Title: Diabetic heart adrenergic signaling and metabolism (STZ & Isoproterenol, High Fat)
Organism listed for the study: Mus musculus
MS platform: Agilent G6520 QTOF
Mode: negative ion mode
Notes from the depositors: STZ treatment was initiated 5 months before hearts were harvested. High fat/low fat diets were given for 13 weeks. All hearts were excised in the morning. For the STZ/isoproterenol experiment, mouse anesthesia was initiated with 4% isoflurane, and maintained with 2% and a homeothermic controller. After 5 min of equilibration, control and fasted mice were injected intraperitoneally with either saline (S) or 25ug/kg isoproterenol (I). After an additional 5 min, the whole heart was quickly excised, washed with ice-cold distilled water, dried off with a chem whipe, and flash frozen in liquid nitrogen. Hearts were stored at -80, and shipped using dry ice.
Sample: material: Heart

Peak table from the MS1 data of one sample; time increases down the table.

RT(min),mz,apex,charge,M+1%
17.21,288.055,6.5e2,-,-
17.22,532.291,1.1e3,-,-
17.22,431.258,7.8e2,-,-
17.24,475.266,1.2e3,-,-
17.24,331.086,9.5e2,-,-
17.24,316.048,8.0e2,-,-
17.24,527.254,6.7e2,-,-
17.24,197.943,6.6e2,-,-
17.26,257.911,1.0e3,-,-
17.26,607.354,7.6e2,-,-
17.26,208.058,7.0e2,-,-
17.26,372.112,6.4e2,-,-
17.27,365.207,1.0e3,-,-
17.27,502.237,9.1e2,-,-
17.27,358.135,7.3e2,-,-
17.27,291.086,6.7e2,-,-
17.29,276.034,1.2e3,-,-
17.29,531.272,8.8e2,-,-
17.29,436.260,7.8e2,-,-
17.29,177.024,7.0e2,-,-
17.31,256.943,7.7e2,-,-
17.32,673.329,1.1e3,-,-
17.32,365.870,6.7e2,-,-
17.34,475.274,1.0e3,-,-
17.34,518.268,6.9e2,-,-
17.35,253.000,9.3e2,-,-
17.35,485.240,7.9e2,-,-
17.35,132.982,7.9e2,-,-
17.35,288.052,6.9e2,-,-
17.37,637.328,8.7e2,-,-
17.37,391.223,7.5e2,-,-
17.37,375.166,6.8e2,-,-
17.39,1004.968,8.5e2,-,-
17.39,389.106,7.6e2,-,-
17.40,582.341,9.2e2,-,-
17.40,591.298,7.2e2,-,-
17.40,693.942,6.7e2,-,-
17.40,1121.977,6.7e2,-,-
17.42,250.965,1.2e3,-,-
17.42,458.198,7.2e2,-,-
17.44,517.257,1.3e3,-,-
17.44,409.257,8.0e2,-,-
17.45,317.076,8.7e2,-,-
17.45,471.239,8.5e2,-,-
17.45,380.888,6.4e2,-,-
17.47,388.116,1.0e3,-,-
17.47,637.322,9.5e2,-,-
17.47,532.284,8.2e2,-,-
17.47,259.964,8.1e2,-,-
17.47,195.023,6.5e2,-,-
17.49,262.991,1.2e3,-,-
17.49,318.247,9.7e2,-,-
17.49,474.240,9.1e2,-,-
17.49,671.307,9.0e2,-,-
17.49,406.225,8.2e2,-,-
17.50,275.087,9.1e2,-,-
17.50,261.113,8.0e2,-,-
17.50,531.267,7.4e2,-,-
17.50,579.301,6.7e2,-,-
17.52,365.869,7.5e2,-,-
17.52,485.239,6.6e2,-,-
17.54,333.161,9.4e2,-,-
17.54,464.254,7.8e2,-,-
17.54,460.214,7.2e2,-,-
17.54,485.248,7.1e2,-,-
17.54,469.240,6.5e2,-,-
17.55,293.876,1.1e3,-,-
17.57,502.243,7.8e2,-,-
17.57,176.883,7.3e2,-,-
17.57,346.859,7.2e2,-,-
17.57,390.112,7.0e2,-,-
17.59,294.873,1.1e3,-,-
17.59,529.258,9.5e2,-,-
17.59,341.013,9.4e2,-,-
17.59,318.243,8.7e2,-,-
17.59,404.212,8.6e2,-,-
17.59,283.248,8.0e2,-,-
17.59,525.313,7.4e2,-,-
17.59,291.081,6.5e2,-,-
17.60,329.073,1.0e3,-,-
17.60,530.288,9.9e2,-,-
17.60,391.231,6.6e2,-,-
17.60,591.306,6.6e2,-,-
17.62,326.006,1.2e3,-,-
17.62,464.251,1.0e3,-,-
17.62,519.249,7.5e2,-,-
17.62,415.262,6.5e2,-,-
17.64,448.252,1.2e3,-,-
17.64,294.875,7.9e2,-,-
17.64,671.300,7.8e2,-,-
17.64,693.941,6.4e2,-,-
17.65,446.222,1.3e3,-,-
17.65,474.245,9.3e2,-,-
17.65,317.078,9.3e2,-,-
17.65,699.343,6.5e2,-,-
17.67,390.105,6.9e2,-,-
17.69,389.250,6.6e2,-,-
17.69,643.319,6.6e2,-,-
17.70,673.337,1.0e3,-,-
17.70,486.233,9.8e2,-,-
17.70,341.017,7.7e2,-,-
17.72,278.138,1.0e3,-,-
17.72,276.206,6.8e2,-,-
17.72,431.252,6.6e2,-,-
17.74,505.252,1.2e3,-,-
17.74,176.884,9.4e2,-,-
17.75,257.913,1.2e3,-,-
17.75,293.873,1.1e3,-,-
17.75,329.077,8.6e2,-,-
17.75,370.850,8.0e2,-,-
17.75,492.299,7.7e2,-,-
17.75,527.250,6.9e2,-,-
17.75,499.261,6.7e2,-,-
17.75,170.822,6.6e2,-,-
17.77,270.884,1.1e3,-,-
17.77,448.246,1.0e3,-,-
17.77,290.892,9.5e2,-,-
17.77,472.225,9.0e2,-,-
17.77,177.026,6.6e2,-,-
17.79,347.070,1.2e3,-,-
17.79,506.276,7.5e2,-,-
17.79,304.049,6.8e2,-,-
17.79,334.125,6.7e2,-,-
17.80,472.231,9.5e2,-,-
17.80,309.084,8.0e2,-,-
17.80,361.170,6.4e2,-,-
17.82,448.256,1.1e3,-,-
17.82,365.205,9.8e2,-,-
17.82,516.264,8.8e2,-,-
17.82,531.283,7.6e2,-,-
17.82,436.264,6.9e2,-,-
17.84,262.993,1.1e3,-,-
17.84,532.285,9.4e2,-,-
17.84,458.207,6.4e2,-,-
17.85,289.053,7.9e2,-,-
17.87,582.336,7.4e2,-,-
17.87,212.920,7.2e2,-,-
17.87,346.074,6.4e2,-,-
17.90,475.267,1.2e3,-,-
17.90,418.212,1.2e3,-,-
17.90,347.191,1.0e3,-,-
17.90,529.266,9.8e2,-,-
17.90,276.033,9.6e2,-,-
17.90,248.031,7.6e2,-,-
17.90,402.122,7.3e2,-,-
17.90,316.046,7.2e2,-,-
17.90,579.301,6.9e2,-,-
17.92,192.057,7.1e2,-,-
17.94,673.328,9.6e2,-,-
17.94,492.306,8.5e2,-,-
17.94,235.908,7.8e2,-,-
17.94,636.326,7.0e2,-,-
17.94,317.083,6.7e2,-,-
17.94,544.272,6.6e2,-,-
17.95,546.293,7.4e2,-,-
17.95,591.303,7.0e2,-,-
17.97,262.991,1.3e3,-,-
17.97,402.982,9.6e2,-,-
17.97,304.151,8.6e2,-,-
17.97,619.317,7.6e2,-,-
17.97,248.957,7.4e2,-,-
17.97,328.940,6.5e2,-,-
17.98,531.272,8.6e2,-,-
18.00,485.240,8.5e2,-,-
18.00,216.902,7.2e2,-,-
18.00,341.016,6.5e2,-,-
18.02,464.247,1.0e3,-,-
18.02,532.291,9.0e2,-,-
18.02,607.343,6.9e2,-,-
18.02,474.246,6.5e2,-,-
18.03,565.264,6.9e2,-,-
18.05,318.245,9.7e2,-,-
18.05,361.170,8.5e2,-,-
18.05,177.027,6.6e2,-,-
18.07,252.996,1.1e3,-,-
18.07,275.086,8.6e2,-,-
18.07,347.187,8.1e2,-,-
18.07,335.889,6.4e2,-,-
18.08,517.253,1.1e3,-,-
18.08,333.158,9.4e2,-,-
18.08,506.278,7.8e2,-,-
18.08,307.120,7.0e2,-,-
18.10,321.174,9.0e2,-,-
18.12,290.891,1.1e3,-,-
18.12,211.065,1.0e3,-,-
18.12,326.009,1.0e3,-,-
18.12,529.267,9.1e2,-,-
18.12,288.052,8.7e2,-,-
18.12,196.982,8.6e2,-,-
18.13,365.873,1.1e3,-,-
18.13,283.248,8.0e2,-,-
18.13,328.943,7.9e2,-,-
18.15,275.090,1.1e3,-,-
18.15,517.265,1.1e3,-,-
18.15,406.223,9.6e2,-,-
18.15,317.078,8.7e2,-,-
18.17,436.259,8.2e2,-,-
18.17,259.965,7.1e2,-,-
18.17,172.819,6.6e2,-,-
18.18,253.000,1.2e3,-,-
18.18,270.883,1.1e3,-,-
18.18,432.241,9.2e2,-,-
18.18,260.902,9.1e2,-,-
18.18,415.259,6.8e2,-,-
18.18,516.270,6.5e2,-,-
18.20,448.247,1.1e3,-,-
18.20,475.270,9.2e2,-,-
18.20,486.231,9.1e2,-,-
18.20,396.843,8.9e2,-,-
18.22,404.211,7.7e2,-,-
18.23,459.279,1.1e3,-,-
18.25,607.350,7.7e2,-,-
18.25,341.012,7.3e2,-,-
18.25,137.926,7.2e2,-,-
18.27,311.887,1.1e3,-,-
18.27,691.945,9.7e2,-,-
18.28,418.211,1.0e3,-,-
18.28,346.860,9.1e2,-,-
18.28,177.022,7.6e2,-,-
18.28,464.254,7.5e2,-,-
18.30,409.260,9.9e2,-,-
18.30,233.092,9.2e2,-,-
18.30,331.091,8.9e2,-,-
18.32,490.264,1.3e3,-,-
18.32,499.256,8.5e2,-,-
18.32,365.211,8.4e2,-,-
18.32,341.018,8.3e2,-,-
18.32,380.882,6.8e2,-,-
18.33,529.257,8.6e2,-,-
18.33,506.275,8.1e2,-,-
18.33,445.233,7.1e2,-,-
18.35,637.322,9.4e2,-,-
18.35,406.225,7.0e2,-,-
18.35,316.865,6.5e2,-,-
18.37,673.325,1.0e3,-,-
18.37,259.906,8.9e2,-,-
18.37,321.177,8.5e2,-,-
18.37,464.249,8.4e2,-,-
18.37,230.902,8.1e2,-,-
18.37,502.246,7.9e2,-,-
18.37,291.087,7.3e2,-,-
18.37,991.910,7.1e2,-,-
18.38,490.271,1.2e3,-,-
18.40,420.220,7.5e2,-,-
18.42,448.255,9.6e2,-,-
18.42,219.073,7.4e2,-,-
18.42,391.232,6.6e2,-,-
18.42,984.957,6.5e2,-,-
18.43,297.806,8.9e2,-,-
18.43,233.084,8.6e2,-,-
18.43,531.272,8.4e2,-,-
18.43,636.328,8.1e2,-,-
18.45,347.075,1.2e3,-,-
18.45,316.044,7.0e2,-,-
18.47,208.058,7.1e2,-,-
18.47,341.012,6.9e2,-,-
18.47,471.241,6.9e2,-,-
18.48,505.255,1.1e3,-,-
18.48,446.226,7.9e2,-,-
18.50,530.289,1.2e3,-,-
18.50,365.869,9.2e2,-,-
18.53,249.024,1.0e3,-,-
18.53,173.025,8.8e2,-,-
18.53,261.113,6.9e2,-,-
18.55,504.281,1.2e3,-,-
18.55,485.247,7.8e2,-,-
18.55,402.979,7.6e2,-,-
18.55,331.085,7.1e2,-,-
18.57,531.266,8.6e2,-,-
18.57,191.043,7.5e2,-,-
18.58,257.910,1.2e3,-,-
18.58,270.886,1.0e3,-,-
18.58,289.044,9.2e2,-,-
18.58,464.256,7.8e2,-,-
18.60,418.214,1.0e3,-,-
18.60,161.034,9.6e2,-,-
18.60,828.954,8.6e2,-,-
18.60,582.339,7.4e2,-,-
18.60,195.018,6.8e2,-,-
18.61,465.229,1.0e3,-,-
18.61,477.253,1.0e3,-,-
18.61,333.158,8.9e2,-,-
18.61,347.188,8.5e2,-,-
18.61,326.010,7.9e2,-,-
18.61,474.250,7.3e2,-,-
18.61,603.932,7.2e2,-,-
18.63,432.243,9.3e2,-,-
18.63,472.226,7.9e2,-,-
18.63,352.839,7.6e2,-,-
18.63,276.034,7.5e2,-,-
18.63,318.130,7.4e2,-,-
18.63,188.927,7.2e2,-,-
18.63,485.238,6.4e2,-,-
18.65,145.040,1.1e3,-,-
18.65,370.851,9.4e2,-,-
18.65,217.088,8.3e2,-,-
18.65,391.229,8.2e2,-,-
18.66,257.908,1.3e3,-,-
18.66,607.354,8.1e2,-,-
18.66,259.966,7.6e2,-,-
18.66,331.083,7.3e2,-,-
18.66,727.333,7.3e2,-,-
18.66,445.253,6.9e2,-,-
18.66,152.974,6.4e2,-,-
18.68,459.285,1.1e3,-,-
18.68,532.292,9.4e2,-,-
18.70,517.258,9.4e2,-,-
18.70,691.945,8.8e2,-,-
18.70,195.020,7.8e2,-,-
18.71,499.252,9.3e2,-,-
18.71,177.028,9.2e2,-,-
18.71,486.231,9.2e2,-,-
18.71,176.906,8.0e2,-,-
18.71,388.115,7.4e2,-,-
18.73,309.083,1.2e3,-,-
18.73,235.908,9.2e2,-,-
18.73,591.306,6.9e2,-,-
18.75,365.205,8.5e2,-,-
18.75,477.302,7.6e2,-,-
18.76,337.880,7.8e2,-,-
18.78,255.217,8.1e2,-,-
18.78,212.916,6.7e2,-,-
18.80,477.242,1.2e3,-,-
18.80,250.969,1.0e3,-,-
18.80,278.136,8.4e2,-,-
18.80,341.011,6.5e2,-,-
18.81,133.002,1.1e3,-,-
18.81,196.986,8.7e2,-,-
18.83,491.245,1.2e3,-,-
18.85,347.073,1.1e3,-,-
18.85,448.251,9.5e2,-,-
18.85,464.257,8.3e2,-,-
18.85,141.005,7.0e2,-,-
18.86,195.022,6.5e2,-,-
18.88,309.085,1.2e3,-,-
18.88,260.905,7.5e2,-,-
18.88,216.902,6.8e2,-,-
18.88,299.802,6.6e2,-,-
18.90,147.017,9.2e2,-,-
18.90,531.279,7.4e2,-,-
18.91,120.026,7.7e2,-,-
18.91,361.171,6.4e2,-,-
18.93,419.242,1.1e3,-,-
18.93,475.273,9.3e2,-,-
18.93,499.256,7.9e2,-,-
18.93,195.893,7.4e2,-,-
18.95,479.238,7.2e2,-,-
18.98,464.252,1.0e3,-,-
18.98,333.159,9.5e2,-,-
18.98,671.303,7.6e2,-,-
19.00,477.256,1.2e3,-,-
19.01,146.017,6.5e2,-,-
19.03,290.891,1.1e3,-,-
19.03,365.209,1.0e3,-,-
19.03,637.318,8.7e2,-,-
19.03,211.918,8.1e2,-,-
19.03,446.233,7.3e2,-,-
19.03,388.113,6.9e2,-,-
19.03,445.247,6.4e2,-,-
19.05,238.963,8.8e2,-,-
19.05,130.983,8.6e2,-,-
19.05,331.086,6.6e2,-,-
19.06,138.929,1.0e3,-,-
19.06,173.065,7.4e2,-,-
19.06,177.027,7.4e2,-,-
19.08,138.963,1.2e3,-,-
19.08,505.254,1.0e3,-,-
19.08,93.027,9.2e2,-,-
19.08,1159.941,7.8e2,-,-
19.10,515.261,1.0e3,-,-
19.10,418.219,1.0e3,-,-
19.10,617.316,8.1e2,1,44
19.10,347.192,7.8e2,-,-
19.10,531.273,7.3e2,-,-
19.10,516.270,6.4e2,-,-
19.11,275.089,9.7e2,-,-
19.11,673.326,7.5e2,-,-
19.11,98.944,6.7e2,-,-
19.11,318.127,6.6e2,-,-
19.13,505.254,1.0e3,-,-
19.13,432.245,1.0e3,-,-
19.13,256.946,6.4e2,-,-
19.15,475.268,9.5e2,-,-
19.15,330.901,6.8e2,-,-
19.16,188.969,1.3e3,-,-
19.16,352.839,9.7e2,-,-
19.16,250.966,9.3e2,-,-
19.18,253.002,1.0e3,-,-
19.18,465.222,1.0e3,-,-
19.20,464.255,7.0e2,-,-
19.21,404.211,9.1e2,-,-
19.21,159.833,8.8e2,-,-
19.21,673.321,8.2e2,-,-
19.21,216.900,7.6e2,-,-
19.21,297.808,7.5e2,-,-
19.23,141.005,8.0e2,-,-
19.25,176.886,9.3e2,-,-
19.25,938.956,8.9e2,-,-
19.25,958.191,7.3e2,-,-
19.25,330.897,7.1e2,-,-
